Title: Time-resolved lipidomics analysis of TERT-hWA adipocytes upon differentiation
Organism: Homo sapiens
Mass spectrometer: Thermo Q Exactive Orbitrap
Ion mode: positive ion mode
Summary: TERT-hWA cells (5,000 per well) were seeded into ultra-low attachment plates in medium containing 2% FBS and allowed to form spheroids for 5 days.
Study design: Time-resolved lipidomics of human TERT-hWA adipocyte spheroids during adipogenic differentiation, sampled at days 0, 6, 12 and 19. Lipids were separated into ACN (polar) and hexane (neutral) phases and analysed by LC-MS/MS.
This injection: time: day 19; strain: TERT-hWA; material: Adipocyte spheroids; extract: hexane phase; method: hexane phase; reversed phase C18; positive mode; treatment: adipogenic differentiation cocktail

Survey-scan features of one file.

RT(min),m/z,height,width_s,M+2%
33.89,311.974,8.4e3,16,-
33.89,384.917,7.7e3,11,-
33.94,287.222,8.4e3,47,-
33.94,268.200,7.9e3,36,-
33.98,370.916,1.2e4,66,-
33.98,254.176,9.5e3,63,-
33.98,331.974,8.9e3,22,-
33.98,499.316,8.9e3,22,-
33.98,313.871,8.5e3,66,-
33.98,453.891,7.6e3,38,-
33.98,298.223,6.8e3,27,-
34.03,298.202,1.1e4,85,-
34.03,538.164,8.9e3,74,-
34.03,370.819,8.5e3,85,-
34.03,265.181,7.6e3,49,-
34.08,436.879,1.3e4,57,-
34.08,343.296,9.5e3,49,-
34.08,384.296,8.0e3,49,-
34.12,482.406,7.4e3,16,-
34.17,480.852,1.1e4,79,-
34.17,337.891,9.7e3,66,-
34.17,328.213,9.7e3,93,-
34.17,376.234,9.3e3,79,-
34.21,385.274,1.2e4,33,-
34.21,277.216,7.7e3,22,-
34.21,280.191,6.9e3,38,-
34.26,485.360,7.9e3,36,-
34.35,414.808,1.1e4,16,-
34.35,302.922,9.8e3,71,-
34.35,404.265,9.2e3,44,-
34.35,391.920,8.9e3,33,-
34.35,462.883,8.6e3,22,-
34.35,266.233,8.0e3,30,-
34.35,453.801,8.0e3,22,-
34.35,562.758,6.8e3,25,-
34.40,344.207,8.8e3,22,-
34.40,388.939,8.5e3,44,-
34.40,374.254,7.9e3,19,-
34.49,329.325,8.0e3,77,-
34.49,403.903,7.2e3,14,-
34.53,557.350,9.5e3,93,-
34.53,344.244,9.5e3,96,-
34.53,696.787,8.2e3,41,-
34.53,306.264,8.1e3,63,-
34.58,262.098,9.5e3,14,-
34.58,370.130,9.4e3,17,-
34.58,322.259,9.1e3,77,-
34.58,355.849,8.9e3,49,-
34.58,360.311,8.7e3,44,-
34.62,498.767,1.1e4,44,-
34.62,447.283,1.1e4,19,-
34.62,616.827,9.8e3,58,-
34.62,408.920,8.9e3,33,-
34.62,305.253,8.0e3,33,-
34.67,546.752,7.5e3,22,-
